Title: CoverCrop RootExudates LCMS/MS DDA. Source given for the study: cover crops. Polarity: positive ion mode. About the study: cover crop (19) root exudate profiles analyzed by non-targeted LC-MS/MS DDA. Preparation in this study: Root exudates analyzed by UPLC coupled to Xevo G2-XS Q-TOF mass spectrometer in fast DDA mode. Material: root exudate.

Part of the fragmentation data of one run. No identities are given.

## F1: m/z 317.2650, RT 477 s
81.077 : 19; 91.054 : 11; 153.139 : 1000
154.135 : 26; 154.143 : 11; 187.115 : 16
193.101 : 16; 235.216 : 640; 235.226 : 182
236.217 : 17; 236.224 : 42; 258.228 : 11
277.159 : 18; 299.259 : 19; 300.267 : 21
300.280 : 18

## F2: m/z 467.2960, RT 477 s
101.061 : 1000; 109.104 : 105; 139.074 : 72
150.066 : 100; 167.071 : 62; 214.921 : 62
233.159 : 87; 238.076 : 90; 245.184 : 85
268.129 : 72; 275.145 : 62; 319.189 : 75
323.161 : 77; 323.270 : 67; 347.266 : 95
348.166 : 112; 382.157 : 75; 386.177 : 110
391.157 : 100; 403.304 : 97; 406.249 : 72
421.163 : 70; 427.077 : 65; 438.232 : 145
439.205 : 100; 447.172 : 107; 449.303 : 180
452.279 : 72

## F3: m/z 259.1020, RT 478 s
91.053 : 261; 105.037 : 393; 105.069 : 233
105.074 : 328; 128.062 : 454; 129.066 : 193
130.070 : 120; 142.074 : 218; 143.083 : 553
143.092 : 105; 147.088 : 110; 157.066 : 104
157.096 : 343; 157.104 : 1000; 158.099 : 222
169.102 : 123; 171.073 : 123; 171.088 : 439
172.084 : 135; 185.130 : 251; 185.142 : 123
188.158 : 279; 198.057 : 153; 201.114 : 110
213.131 : 230; 228.177 : 276; 231.128 : 110
244.085 : 175

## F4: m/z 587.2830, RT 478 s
107.078 : 271; 149.023 : 271; 157.049 : 327
198.126 : 271; 207.064 : 1000; 266.142 : 271
337.301 : 282; 357.133 : 361; 389.175 : 282
391.181 : 384; 413.128 : 384; 440.248 : 293
449.171 : 338; 471.918 : 316; 479.238 : 733
483.328 : 282; 538.284 : 271; 547.164 : 282
549.349 : 406; 551.279 : 722; 551.351 : 959
557.340 : 372; 558.274 : 429; 558.781 : 406
559.489 : 271; 575.185 : 293; 578.310 : 282
578.795 : 508

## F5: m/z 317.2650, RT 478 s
153.138 : 1000; 154.141 : 53; 154.151 : 24
161.105 : 13; 235.216 : 588; 236.217 : 27
236.229 : 35; 277.165 : 12

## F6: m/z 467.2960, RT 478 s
59.051 : 65; 93.068 : 76; 101.061 : 1000
102.058 : 134; 102.065 : 97; 124.089 : 63
166.059 : 100; 168.094 : 79; 191.098 : 79
194.127 : 76; 237.175 : 63; 261.159 : 100
283.179 : 76; 309.238 : 76; 314.124 : 115
336.155 : 79; 342.176 : 157; 344.238 : 100
351.183 : 63; 366.273 : 84; 393.099 : 92
411.200 : 134; 427.176 : 270; 427.205 : 73
427.228 : 81; 431.205 : 144; 449.296 : 100
467.301 : 351

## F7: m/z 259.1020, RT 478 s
91.053 : 169; 91.058 : 113; 105.032 : 123
105.064 : 126; 105.074 : 282; 111.083 : 117
115.049 : 131; 115.062 : 146; 121.032 : 131
127.060 : 198; 128.064 : 190; 129.071 : 478
129.079 : 248; 131.089 : 134; 141.079 : 179
142.075 : 223; 143.086 : 1000; 155.090 : 119
157.061 : 137; 157.100 : 805; 165.075 : 156
169.100 : 187; 171.088 : 126; 171.124 : 140
185.131 : 129; 186.076 : 120; 213.123 : 126
244.116 : 296

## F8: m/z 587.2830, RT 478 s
95.085 : 286; 131.082 : 298; 225.109 : 500
239.105 : 515; 241.085 : 286; 299.162 : 333
325.180 : 333; 329.198 : 333; 332.129 : 309
355.087 : 381; 366.244 : 286; 385.185 : 309
386.084 : 286; 409.176 : 547; 410.655 : 1000
428.319 : 357; 436.195 : 345; 443.178 : 298
456.065 : 309; 457.731 : 286; 465.219 : 345
488.310 : 595; 489.232 : 286; 533.092 : 547
541.172 : 464; 558.292 : 512; 558.800 : 333
577.779 : 298

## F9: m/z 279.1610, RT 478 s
77.039 : 30; 100.112 : 16; 129.066 : 11
151.036 : 14; 151.118 : 19; 152.050 : 13
152.142 : 27; 163.156 : 10; 171.037 : 26
173.054 : 56; 194.105 : 14; 201.048 : 1000
202.045 : 55; 202.054 : 85; 217.099 : 17
236.149 : 11

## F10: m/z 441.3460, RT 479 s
95.088 : 1000; 109.099 : 164; 109.105 : 222
121.101 : 399; 133.105 : 262; 135.116 : 205
139.112 : 322; 147.118 : 304; 149.134 : 582
161.133 : 556; 163.148 : 315; 163.160 : 182
173.138 : 144; 177.161 : 153; 187.150 : 345
189.164 : 352; 201.169 : 290; 203.182 : 481
203.191 : 139; 215.181 : 303; 217.200 : 222
219.184 : 162; 229.197 : 213; 247.206 : 256
257.229 : 145; 261.231 : 142; 273.231 : 169
423.362 : 425

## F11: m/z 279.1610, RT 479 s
93.068 : 11; 95.003 : 11; 109.104 : 15
110.099 : 15; 122.999 : 15; 131.088 : 31
147.045 : 26; 152.054 : 11; 152.146 : 13
173.057 : 46; 201.048 : 1000; 202.053 : 76
222.134 : 10; 237.134 : 12

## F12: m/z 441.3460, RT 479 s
95.083 : 429; 95.089 : 570; 107.084 : 346
107.091 : 368; 109.102 : 474; 119.085 : 642
133.107 : 542; 135.120 : 778; 137.134 : 344
145.108 : 457; 147.117 : 318; 149.133 : 808
159.118 : 333; 161.132 : 959; 163.150 : 607
173.132 : 287; 175.147 : 452; 177.161 : 538
189.160 : 410; 201.165 : 428; 203.182 : 1000
217.194 : 385; 219.174 : 298; 229.195 : 566
247.203 : 318; 257.228 : 524; 423.374 : 594
424.371 : 350

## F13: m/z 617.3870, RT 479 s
121.102 : 224; 137.142 : 180; 141.018 : 180
159.027 : 198; 165.170 : 169; 173.134 : 201
177.161 : 287; 189.167 : 249; 191.181 : 186
201.158 : 238; 203.183 : 424; 205.155 : 270
215.183 : 407; 217.191 : 285; 219.175 : 215
228.271 : 1000; 229.046 : 172; 261.220 : 174
285.283 : 238; 287.213 : 224; 365.320 : 177
405.342 : 183; 405.359 : 189; 423.359 : 970
441.374 : 320; 585.835 : 174; 586.284 : 212
600.386 : 235

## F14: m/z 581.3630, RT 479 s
109.100 : 230; 121.111 : 150; 133.099 : 203
135.120 : 518; 145.102 : 170; 147.120 : 167
149.025 : 184; 161.135 : 150; 163.148 : 164
171.118 : 161; 175.149 : 345; 177.164 : 284
189.163 : 337; 189.172 : 178; 191.185 : 139
201.157 : 130; 203.187 : 361; 207.076 : 166
228.278 : 200; 243.213 : 161; 255.211 : 235
269.224 : 279; 270.232 : 200; 405.361 : 254
429.234 : 194; 430.217 : 142; 565.280 : 137
581.359 : 1000

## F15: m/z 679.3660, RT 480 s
99.075 : 402; 106.068 : 312; 137.070 : 441
173.101 : 415; 177.175 : 364; 349.674 : 441
357.116 : 312; 360.180 : 324; 397.191 : 364
414.119 : 584; 467.752 : 312; 473.041 : 312
492.271 : 324; 494.259 : 338; 525.244 : 312
544.292 : 364; 579.292 : 324; 597.366 : 364
598.982 : 468; 635.005 : 312; 635.353 : 312
639.211 : 662; 639.405 : 675; 644.349 : 312
659.371 : 312; 661.355 : 506; 662.371 : 1000
665.368 : 351

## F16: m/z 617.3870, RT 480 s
81.071 : 300; 83.094 : 404; 95.085 : 268
133.108 : 311; 135.116 : 475; 145.103 : 306
149.133 : 535; 191.180 : 311; 201.169 : 1000
203.146 : 257; 203.184 : 585; 217.197 : 495
219.184 : 644; 227.174 : 546; 228.270 : 841
229.197 : 257; 229.278 : 322; 245.045 : 525
255.221 : 486; 273.231 : 317; 405.360 : 382
423.359 : 502; 424.363 : 486; 486.762 : 317
524.360 : 284; 582.445 : 432; 599.372 : 275
600.410 : 290

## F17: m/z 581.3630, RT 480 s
109.099 : 257; 117.067 : 420; 119.092 : 250
131.088 : 213; 133.106 : 740; 149.018 : 229
163.147 : 340; 175.148 : 434; 177.167 : 367
201.156 : 532; 203.180 : 346; 207.067 : 537
208.072 : 777; 209.070 : 447; 214.168 : 218
215.179 : 213; 216.198 : 309; 227.179 : 250
231.184 : 277; 241.198 : 303; 257.222 : 218
295.147 : 218; 297.159 : 330; 374.697 : 245
405.358 : 450; 541.113 : 213; 545.368 : 303
581.356 : 1000

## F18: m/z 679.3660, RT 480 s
157.110 : 365; 207.064 : 131; 209.060 : 174
306.101 : 261; 309.188 : 120; 345.138 : 250
358.058 : 131; 409.049 : 180; 417.975 : 245
425.304 : 131; 437.204 : 278; 445.342 : 272
479.274 : 163; 495.315 : 185; 529.286 : 158
543.278 : 131; 592.256 : 125; 597.337 : 180
598.174 : 125; 626.460 : 245; 629.349 : 131
639.085 : 615; 648.356 : 283; 654.379 : 174
664.362 : 180; 670.376 : 381; 672.364 : 240
679.359 : 1000

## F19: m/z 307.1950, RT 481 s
81.075 : 234; 107.071 : 111; 107.079 : 150
109.100 : 111; 109.109 : 167; 125.040 : 128
133.102 : 328; 147.037 : 172; 153.064 : 111
163.107 : 111; 175.040 : 117; 177.094 : 250
190.071 : 289; 205.070 : 184; 211.068 : 122
225.095 : 184; 249.180 : 1000; 249.189 : 848
250.098 : 128; 250.186 : 128; 252.171 : 122
259.198 : 117; 263.106 : 128; 264.177 : 295
265.201 : 206; 267.171 : 156; 267.184 : 289
279.141 : 145

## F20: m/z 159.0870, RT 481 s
77.040 : 27; 91.050 : 27; 91.055 : 65
91.060 : 32; 103.057 : 59; 105.070 : 207
115.052 : 77; 115.064 : 118; 116.058 : 38
117.070 : 126; 119.088 : 62; 120.085 : 31
127.054 : 83; 128.062 : 344; 128.093 : 28
129.065 : 401; 129.072 : 1000; 130.073 : 86
131.085 : 32; 141.069 : 50; 142.066 : 27
142.075 : 26; 142.086 : 27; 144.087 : 156
144.101 : 32; 145.069 : 30; 145.095 : 47
157.101 : 39

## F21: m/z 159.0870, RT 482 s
91.055 : 133; 91.060 : 34; 102.047 : 38
103.053 : 72; 105.072 : 172; 105.110 : 27
106.073 : 21; 115.053 : 97; 115.064 : 100
116.049 : 20; 116.062 : 69; 117.071 : 37
117.076 : 35; 119.090 : 131; 124.965 : 25
127.049 : 81; 128.062 : 194; 128.072 : 67
129.064 : 168; 129.072 : 1000; 130.079 : 151
131.048 : 24; 131.073 : 21; 131.089 : 85
141.070 : 28; 142.075 : 28; 143.083 : 40
144.088 : 41

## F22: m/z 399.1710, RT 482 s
109.074 : 75; 150.998 : 48; 156.119 : 62
157.084 : 52; 172.974 : 59; 206.096 : 704
207.062 : 77; 211.066 : 146; 223.055 : 82
224.082 : 75; 243.117 : 109; 247.135 : 112
253.071 : 99; 267.128 : 168; 271.074 : 161
271.084 : 181; 272.064 : 57; 272.083 : 69
272.091 : 49; 276.139 : 107; 283.119 : 447
289.124 : 70; 297.126 : 450; 297.141 : 210
327.140 : 1000; 339.292 : 56; 343.137 : 646
359.153 : 54

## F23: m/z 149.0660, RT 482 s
69.072 : 59; 77.038 : 91; 77.043 : 136
79.047 : 54; 79.056 : 173; 80.061 : 108
81.070 : 54; 88.977 : 81; 90.052 : 195
91.055 : 1000; 92.056 : 173; 92.063 : 86
93.030 : 49; 103.052 : 57; 105.070 : 275
105.079 : 92; 106.072 : 51; 107.048 : 73
107.088 : 73; 115.057 : 627; 116.063 : 176
119.088 : 116; 127.061 : 141; 128.064 : 59
133.065 : 116; 134.076 : 127

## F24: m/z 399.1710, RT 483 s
125.048 : 38; 139.076 : 48; 167.070 : 50
199.106 : 75; 206.092 : 72; 206.101 : 226
207.064 : 113; 213.057 : 54; 227.055 : 72
229.116 : 43; 267.120 : 175; 269.067 : 65
271.079 : 320; 283.113 : 216; 284.122 : 58
297.113 : 41; 297.125 : 78; 306.987 : 48
325.131 : 53; 327.143 : 1000; 328.146 : 80
328.158 : 219; 335.203 : 42; 343.137 : 561
344.154 : 92; 359.227 : 39; 365.678 : 52
381.307 : 48

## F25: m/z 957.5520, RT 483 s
155.028 : 60; 155.039 : 297; 173.048 : 129
177.161 : 47; 191.058 : 1000; 193.170 : 47
195.182 : 59; 235.175 : 47; 255.086 : 64
301.096 : 121; 337.109 : 52; 405.352 : 67
423.361 : 541; 424.363 : 161; 441.376 : 622
442.359 : 56; 442.375 : 150; 442.393 : 99
463.151 : 58; 581.391 : 48; 631.423 : 293
632.425 : 145; 643.421 : 47; 649.430 : 91
811.471 : 70; 811.508 : 108; 812.477 : 129
957.551 : 59

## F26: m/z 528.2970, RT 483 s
89.063 : 612; 93.068 : 694; 113.065 : 919
113.847 : 470; 140.071 : 612; 145.068 : 490
156.138 : 694; 231.087 : 490; 241.085 : 633
259.072 : 510; 265.114 : 510; 267.122 : 531
299.097 : 674; 303.070 : 1000; 341.076 : 674
376.228 : 674; 412.330 : 735; 412.657 : 490
414.227 : 898; 429.190 : 939; 438.272 : 837
451.201 : 510; 486.247 : 612; 493.241 : 571
503.280 : 694; 508.287 : 837; 519.304 : 714
520.668 : 551

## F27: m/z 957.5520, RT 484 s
155.038 : 348; 173.044 : 226; 191.058 : 621
231.089 : 38; 301.091 : 55; 309.115 : 46
319.103 : 100; 337.118 : 206; 405.355 : 40
423.362 : 586; 424.356 : 109; 424.375 : 88
441.374 : 1000; 442.369 : 94; 442.388 : 222
443.368 : 34; 595.416 : 54; 599.391 : 35
613.412 : 78; 631.423 : 577; 632.404 : 80
632.425 : 160; 632.451 : 35; 649.413 : 63
811.497 : 71; 812.518 : 80; 854.622 : 39
925.827 : 78

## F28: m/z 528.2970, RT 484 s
81.070 : 400; 87.081 : 500; 89.058 : 433
101.059 : 650; 105.064 : 467; 109.041 : 400
140.069 : 483; 171.105 : 550; 205.129 : 467
230.173 : 1000; 277.240 : 467; 323.019 : 483
324.194 : 417; 328.164 : 650; 353.205 : 417
356.799 : 433; 391.192 : 517; 391.778 : 417
392.148 : 417; 402.672 : 550; 406.987 : 517
408.185 : 750; 411.660 : 417; 465.247 : 700
480.231 : 417; 489.301 : 500; 510.264 : 842
511.255 : 483

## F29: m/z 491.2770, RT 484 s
95.086 : 256; 102.067 : 291; 121.098 : 395
125.097 : 279; 161.091 : 233; 169.110 : 1000
201.035 : 291; 207.063 : 302; 210.118 : 244
230.210 : 233; 250.107 : 337; 259.040 : 256
273.961 : 547; 274.965 : 244; 282.136 : 407
319.671 : 535; 336.160 : 244; 337.318 : 314
349.207 : 326; 382.196 : 244; 393.196 : 279
410.154 : 372; 427.274 : 244; 432.260 : 512
442.919 : 267; 450.818 : 302; 457.320 : 302
474.371 : 256

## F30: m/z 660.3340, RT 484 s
253.108 : 264; 257.163 : 279; 318.202 : 186
328.198 : 303; 333.045 : 194; 341.158 : 460
341.169 : 1000; 342.162 : 800; 343.153 : 186
343.175 : 334; 428.800 : 194; 438.721 : 217
460.290 : 233; 467.198 : 210; 538.394 : 202
539.480 : 241; 557.304 : 202; 562.316 : 458
562.417 : 217; 567.058 : 202; 580.273 : 372
601.327 : 210; 616.318 : 194; 619.259 : 396
625.465 : 380; 626.433 : 194; 644.276 : 202
646.661 : 217

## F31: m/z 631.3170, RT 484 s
95.086 : 64; 155.039 : 112; 163.150 : 66
204.192 : 70; 208.077 : 52; 222.084 : 76
223.163 : 89; 236.217 : 54; 265.108 : 99
269.232 : 50; 309.169 : 66; 347.182 : 45
360.276 : 52; 369.681 : 93; 401.316 : 72
411.192 : 76; 447.227 : 45; 467.272 : 173
473.158 : 76; 486.262 : 68; 517.348 : 89
536.274 : 52; 550.978 : 103; 553.967 : 50
585.228 : 52; 594.360 : 89; 623.302 : 50
631.323 : 1000

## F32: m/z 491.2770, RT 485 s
109.101 : 228; 139.084 : 1000; 163.046 : 238
173.014 : 267; 180.102 : 276; 181.098 : 238
201.029 : 228; 205.164 : 286; 211.182 : 428
235.106 : 247; 243.015 : 228; 244.025 : 267
245.038 : 362; 250.082 : 381; 256.177 : 276
264.197 : 314; 342.171 : 238; 407.098 : 314
417.268 : 362; 418.309 : 609; 425.301 : 286
427.259 : 486; 436.304 : 333; 438.954 : 800
439.027 : 257; 453.289 : 247; 456.246 : 295
473.256 : 314

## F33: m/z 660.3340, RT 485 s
134.093 : 96; 177.122 : 74; 199.158 : 74
237.088 : 86; 297.160 : 80; 333.171 : 120
337.161 : 114; 341.152 : 450; 341.172 : 265
342.165 : 1000; 343.148 : 80; 343.165 : 194
400.690 : 86; 403.259 : 167; 433.512 : 160
437.021 : 203; 488.997 : 133; 492.390 : 120
567.075 : 77; 583.051 : 102; 600.278 : 102
615.333 : 80; 620.276 : 80; 625.440 : 108
641.384 : 96; 642.990 : 105; 643.354 : 117
660.332 : 280

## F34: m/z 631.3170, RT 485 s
123.125 : 48; 125.101 : 33; 152.116 : 37
162.083 : 49; 205.128 : 94; 229.162 : 51
265.108 : 56; 284.216 : 32; 288.139 : 40
305.110 : 36; 313.312 : 35; 389.721 : 51
400.033 : 33; 406.105 : 40; 414.761 : 44
449.252 : 64; 453.263 : 47; 456.257 : 49
470.257 : 41; 477.209 : 41; 513.243 : 43
547.363 : 39; 560.804 : 95; 578.345 : 39
586.100 : 37; 594.275 : 48; 610.242 : 62
631.324 : 1000

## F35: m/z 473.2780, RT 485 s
104.109 : 52; 119.048 : 39; 123.121 : 47
134.112 : 66; 161.001 : 88; 188.040 : 207
198.145 : 44; 206.043 : 738; 206.053 : 394
268.263 : 1000; 269.259 : 78; 272.061 : 118
273.068 : 73; 282.249 : 50; 313.336 : 98
335.296 : 51; 335.313 : 54; 336.303 : 48
337.146 : 38; 341.091 : 45; 341.252 : 51
351.277 : 55; 399.141 : 54; 409.140 : 52
413.143 : 58; 441.235 : 42; 455.312 : 60
456.362 : 48

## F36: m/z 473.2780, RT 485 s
91.056 : 84; 174.016 : 65; 181.131 : 79
185.018 : 140; 191.157 : 91; 202.086 : 99
205.026 : 67; 206.046 : 1000; 207.050 : 92
212.064 : 91; 233.194 : 94; 258.935 : 70
268.251 : 164; 268.267 : 878; 269.267 : 149
269.281 : 172; 271.055 : 89; 287.076 : 106
320.213 : 106; 335.301 : 209; 335.314 : 96
336.306 : 167; 365.211 : 99; 375.276 : 113
379.308 : 65; 391.255 : 89; 392.264 : 72
443.215 : 106

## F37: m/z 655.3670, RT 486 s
199.018 : 479; 225.123 : 299; 255.127 : 335
341.150 : 467; 377.962 : 311; 386.378 : 323
413.117 : 311; 477.027 : 431; 479.333 : 592
479.354 : 1000; 479.743 : 503; 480.341 : 491
480.356 : 370; 480.386 : 491; 488.736 : 311
535.223 : 359; 555.066 : 335; 557.431 : 407
573.922 : 491; 592.376 : 443; 597.232 : 359
614.416 : 311; 616.092 : 538; 619.159 : 347
630.059 : 335; 633.371 : 850; 646.807 : 335
648.301 : 431

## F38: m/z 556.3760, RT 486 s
53.045 : 240; 115.077 : 373; 166.088 : 248
171.105 : 355; 175.146 : 1000; 197.141 : 293
202.056 : 319; 227.133 : 222; 236.087 : 222
279.120 : 337; 285.132 : 222; 313.726 : 417
315.203 : 319; 352.320 : 328; 375.348 : 231
404.027 : 240; 409.210 : 222; 413.419 : 337
434.888 : 266; 435.163 : 240; 437.775 : 337
457.260 : 435; 462.224 : 328; 474.378 : 869
493.276 : 390; 510.024 : 248; 512.331 : 231
516.277 : 577

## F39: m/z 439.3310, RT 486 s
95.087 : 359; 111.082 : 752; 119.085 : 750
133.098 : 491; 146.109 : 348; 149.135 : 809
159.121 : 427; 214.185 : 359; 215.152 : 550
216.191 : 1000; 217.157 : 640; 218.200 : 371
223.079 : 584; 224.069 : 404; 232.190 : 371
254.157 : 382; 258.079 : 798; 271.212 : 348
292.786 : 483; 344.292 : 404; 357.081 : 461
398.191 : 393; 399.193 : 505; 399.212 : 539
421.295 : 393; 421.337 : 461; 422.255 : 359
439.333 : 458

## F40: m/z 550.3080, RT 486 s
119.084 : 377; 163.108 : 377; 189.053 : 348
233.075 : 667; 249.154 : 594; 252.220 : 362
279.151 : 609; 306.183 : 1000; 307.153 : 348
329.118 : 348; 344.104 : 391; 363.220 : 580
377.963 : 435; 381.136 : 623; 386.066 : 362
431.136 : 420; 465.971 : 435; 468.081 : 362
469.318 : 478; 491.328 : 783; 509.260 : 406
509.329 : 942; 510.321 : 455; 510.338 : 515
514.207 : 420; 519.276 : 348; 521.767 : 362
522.754 : 377

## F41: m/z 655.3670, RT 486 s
87.048 : 85; 126.046 : 65; 174.966 : 74
177.120 : 53; 289.089 : 92; 291.154 : 76
341.156 : 88; 373.687 : 111; 374.181 : 55
398.176 : 76; 402.218 : 78; 413.273 : 92
451.160 : 88; 468.226 : 55; 479.349 : 376
480.361 : 180; 531.274 : 53; 542.369 : 104
548.005 : 58; 556.186 : 92; 562.667 : 71
574.868 : 55; 579.354 : 55; 602.285 : 88
631.348 : 60; 635.562 : 71; 642.940 : 76
655.359 : 1000

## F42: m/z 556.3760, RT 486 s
115.071 : 623; 117.090 : 1000; 151.122 : 757
160.011 : 464; 175.136 : 805; 190.128 : 427
233.184 : 342; 234.181 : 452; 251.144 : 378
259.210 : 366; 261.123 : 281; 279.164 : 293
364.242 : 488; 368.672 : 391; 380.072 : 403
387.240 : 378; 411.169 : 305; 415.175 : 403
439.786 : 281; 440.224 : 330; 473.173 : 281
475.232 : 342; 481.139 : 366; 511.302 : 330
512.302 : 781; 528.258 : 342; 529.313 : 281
539.141 : 696

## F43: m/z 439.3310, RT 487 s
79.056 : 426; 97.104 : 869; 105.073 : 541
112.082 : 574; 136.081 : 672; 137.097 : 574
137.145 : 918; 140.106 : 524; 149.134 : 705
151.148 : 639; 157.099 : 410; 157.127 : 426
187.146 : 443; 192.186 : 475; 225.164 : 623
231.106 : 524; 233.187 : 426; 239.149 : 508
307.257 : 443; 315.277 : 918; 326.250 : 443
327.966 : 541; 353.343 : 541; 375.245 : 475
394.208 : 950; 395.180 : 426; 398.217 : 1000
421.313 : 524

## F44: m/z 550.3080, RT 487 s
83.054 : 500; 133.085 : 478; 175.144 : 435
207.071 : 587; 229.123 : 609; 237.143 : 826
248.060 : 543; 271.203 : 630; 281.158 : 500
293.775 : 457; 312.324 : 478; 325.154 : 804
331.076 : 565; 381.171 : 1000; 390.151 : 630
394.216 : 457; 394.243 : 522; 405.362 : 522
406.221 : 565; 407.243 : 500; 428.707 : 478
436.676 : 500; 451.317 : 826; 469.344 : 783
506.247 : 457; 521.250 : 457; 535.320 : 565
546.245 : 478

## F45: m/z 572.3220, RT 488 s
101.065 : 761; 133.098 : 1000; 159.077 : 352
183.115 : 507; 207.072 : 887; 223.187 : 352
229.047 : 972; 247.095 : 394; 295.057 : 380
323.030 : 338; 327.298 : 380; 340.230 : 507
351.178 : 563; 355.294 : 437; 374.948 : 338
379.118 : 366; 380.868 : 493; 437.247 : 409
449.025 : 409; 465.049 : 352; 473.251 : 338
483.157 : 409; 484.306 : 521; 486.687 : 718
512.401 : 352; 521.310 : 535; 536.315 : 775
552.147 : 817

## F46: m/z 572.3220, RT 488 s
59.053 : 415; 109.101 : 385; 131.072 : 385
212.179 : 493; 257.985 : 892; 268.183 : 462
269.237 : 400; 293.192 : 693; 333.173 : 631
342.261 : 1000; 348.243 : 462; 352.675 : 462
361.870 : 431; 385.036 : 431; 394.316 : 631
418.678 : 569; 450.302 : 415; 468.862 : 539
473.275 : 477; 509.260 : 554; 513.292 : 385
513.332 : 615; 528.411 : 615; 531.315 : 385
533.796 : 446; 541.651 : 662; 543.262 : 385
565.281 : 400

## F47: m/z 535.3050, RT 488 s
133.090 : 148; 163.070 : 155; 237.157 : 183
283.156 : 148; 285.106 : 169; 295.812 : 155
301.111 : 225; 333.097 : 190; 335.414 : 155
347.177 : 359; 352.346 : 169; 358.197 : 169
359.013 : 190; 390.297 : 162; 395.952 : 303
409.182 : 338; 411.209 : 155; 427.828 : 183
434.133 : 204; 437.163 : 162; 442.200 : 1000
453.042 : 232; 457.251 : 183; 495.309 : 162
499.310 : 373; 500.089 : 169; 509.865 : 169
518.248 : 232

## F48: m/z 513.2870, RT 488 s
89.062 : 418; 97.071 : 328; 113.067 : 197
118.069 : 230; 121.030 : 205; 132.040 : 287
142.164 : 197; 161.124 : 238; 188.105 : 230
207.063 : 572; 207.173 : 246; 225.094 : 221
228.090 : 197; 229.158 : 205; 260.214 : 205
265.137 : 221; 269.041 : 254; 270.106 : 246
305.029 : 230; 315.120 : 213; 337.973 : 311
432.317 : 197; 433.323 : 238; 473.181 : 442
473.317 : 295; 484.277 : 1000; 491.330 : 705
495.236 : 238

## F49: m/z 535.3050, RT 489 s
106.965 : 229; 141.058 : 238; 143.095 : 581
147.109 : 438; 268.135 : 314; 291.246 : 628
292.066 : 257; 317.212 : 314; 347.941 : 371
360.202 : 314; 362.119 : 362; 383.250 : 248
388.249 : 295; 392.219 : 248; 410.136 : 500
416.184 : 276; 435.270 : 400; 444.674 : 324
448.130 : 248; 470.266 : 324; 472.223 : 276
489.779 : 1000; 493.253 : 447; 494.280 : 238
495.322 : 447; 496.246 : 314; 500.165 : 267
515.280 : 267

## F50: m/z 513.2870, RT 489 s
87.035 : 397; 95.053 : 349; 115.009 : 476
152.150 : 397; 157.101 : 381; 169.055 : 445
174.028 : 1000; 210.126 : 667; 232.179 : 397
236.119 : 683; 245.166 : 381; 266.043 : 445
274.190 : 460; 288.037 : 349; 293.182 : 381
321.117 : 984; 349.112 : 667; 370.141 : 381
383.169 : 365; 405.238 : 445; 412.205 : 365
421.224 : 953; 445.279 : 381; 473.154 : 921
474.264 : 460; 477.304 : 460; 505.726 : 397
510.391 : 508

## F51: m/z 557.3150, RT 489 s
93.069 : 541; 117.090 : 475; 133.086 : 623
157.096 : 426; 196.988 : 689; 217.164 : 492
234.064 : 590; 241.093 : 1000; 268.192 : 590
271.095 : 426; 279.135 : 508; 304.253 : 721
315.168 : 410; 332.145 : 672; 342.103 : 574
359.170 : 557; 365.170 : 492; 369.198 : 672
381.805 : 508; 408.279 : 672; 426.154 : 459
438.223 : 590; 478.410 : 492; 499.324 : 525
512.301 : 639; 516.347 : 689; 521.344 : 443
522.328 : 475
